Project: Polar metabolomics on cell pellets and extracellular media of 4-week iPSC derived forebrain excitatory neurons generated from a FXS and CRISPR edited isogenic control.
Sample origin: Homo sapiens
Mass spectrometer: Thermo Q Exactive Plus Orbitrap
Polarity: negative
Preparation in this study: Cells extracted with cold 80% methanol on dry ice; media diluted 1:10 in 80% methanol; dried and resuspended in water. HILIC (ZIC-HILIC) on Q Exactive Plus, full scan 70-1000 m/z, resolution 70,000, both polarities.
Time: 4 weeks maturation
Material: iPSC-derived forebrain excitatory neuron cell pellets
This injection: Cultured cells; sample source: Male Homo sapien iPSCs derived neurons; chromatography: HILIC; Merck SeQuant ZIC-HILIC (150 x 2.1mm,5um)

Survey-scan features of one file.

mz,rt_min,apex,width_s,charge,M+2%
107.060,5.94,5.8e4,12,-,-
90.026,5.94,5.5e4,12,-,-
155.045,5.97,2.7e5,23,-,-
84.027,5.97,9.7e4,32,-,-
108.032,5.97,7.8e4,33,-,-
168.041,5.97,7.4e4,33,-,-
106.036,5.97,7.1e4,12,-,-
181.051,5.97,5.4e4,12,-,-
242.079,5.99,9.6e4,43,-,-
112.003,5.99,5.6e4,9,-,-
170.082,5.99,5.4e4,12,-,-
106.044,5.99,5.4e4,7,-,-
145.013,6.04,5.6e4,6,-,-
204.089,6.07,4.9e5,54,-,-
187.097,6.07,1.1e5,63,-,-
122.967,6.07,8.7e4,27,-,-
206.047,6.07,8.0e4,30,-,-
185.118,6.07,6.2e4,7,-,-
134.054,6.07,5.8e4,20,-,-
141.091,6.07,5.6e4,35,-,-
243.062,6.09,1.9e5,17,-,-
127.075,6.09,8.6e4,60,-,-
190.081,6.09,6.1e4,19,-,-
198.954,6.09,5.8e4,26,-,-
116.927,6.11,1.1e5,80,-,-
158.055,6.11,8.4e4,30,-,-
137.054,6.11,7.9e4,17,-,-
119.043,6.11,7.3e4,30,-,-
187.081,6.11,7.1e4,30,-,-
188.082,6.11,6.3e4,6,-,-
259.095,6.11,6.2e4,10,-,-
199.098,6.11,6.2e4,23,-,-
253.121,6.11,6.0e4,10,-,-
244.120,6.11,5.7e4,13,-,-
188.057,6.14,2.2e5,33,-,-
117.020,6.14,2.1e5,30,-,-
120.019,6.14,2.0e5,32,-,-
135.030,6.14,1.9e5,33,-,-
155.036,6.14,1.9e5,30,-,-
199.062,6.14,1.8e5,26,-,-
158.035,6.14,1.7e5,17,-,-
162.959,6.14,1.7e5,29,-,-
239.105,6.14,1.7e5,32,-,-
176.046,6.14,1.6e5,30,-,-
160.062,6.14,1.5e5,32,-,-
229.084,6.14,1.5e5,23,-,-
162.030,6.14,1.5e5,32,-,-
148.062,6.14,1.4e5,27,-,-
182.047,6.14,1.4e5,30,-,-
143.035,6.14,1.4e5,9,-,-
177.041,6.14,1.4e5,17,-,-
244.084,6.14,1.2e5,7,-,-
176.057,6.14,1.2e5,30,-,-
227.104,6.14,1.2e5,7,-,-
153.030,6.14,1.2e5,33,-,-
118.004,6.14,1.2e5,16,-,-
141.066,6.14,1.1e5,36,-,-
197.083,6.14,1.1e5,30,-,-
218.068,6.14,1.0e5,30,-,-
144.019,6.14,1.0e5,20,-,-
170.046,6.14,1.0e5,30,-,-
152.029,6.14,1.0e5,17,-,-
212.057,6.14,9.6e4,30,-,-
132.039,6.14,9.5e4,30,-,-
137.071,6.14,9.4e4,49,-,-
190.062,6.14,8.7e4,30,-,-
79.029,6.14,8.5e4,25,-,-
228.932,6.14,8.5e4,14,-,-
149.082,6.14,8.4e4,30,-,-
215.068,6.14,7.9e4,29,-,-
99.044,6.14,7.8e4,14,-,-
207.088,6.14,7.7e4,23,-,-
170.072,6.14,7.6e4,6,-,-
160.070,6.14,7.5e4,30,-,-
192.077,6.14,7.5e4,30,-,-
136.014,6.14,7.5e4,16,-,-
141.030,6.14,7.4e4,32,-,-
119.048,6.14,7.2e4,7,-,-
123.030,6.14,7.1e4,30,-,-
197.058,6.14,7.1e4,6,-,-
121.059,6.14,7.0e4,6,-,-
215.057,6.14,6.9e4,20,-,-
186.067,6.14,6.8e4,20,-,-
174.030,6.14,6.8e4,6,-,-
195.067,6.14,6.7e4,9,-,-
131.060,6.14,6.5e4,6,-,-
153.066,6.14,6.4e4,33,-,-
107.060,6.14,6.4e4,12,-,-
294.112,6.14,6.3e4,6,-,-
180.041,6.14,6.2e4,12,-,-
135.038,6.14,6.2e4,20,-,-
139.014,6.14,5.8e4,13,-,-
206.068,6.14,5.7e4,13,-,-
199.081,6.14,5.6e4,6,-,-
164.057,6.14,5.5e4,6,-,-
205.092,6.14,5.3e4,16,-,-
227.094,6.14,5.3e4,10,-,-
281.117,6.14,5.2e4,6,-,-
172.070,6.16,1.1e5,30,-,-
126.030,6.16,8.2e4,32,-,-
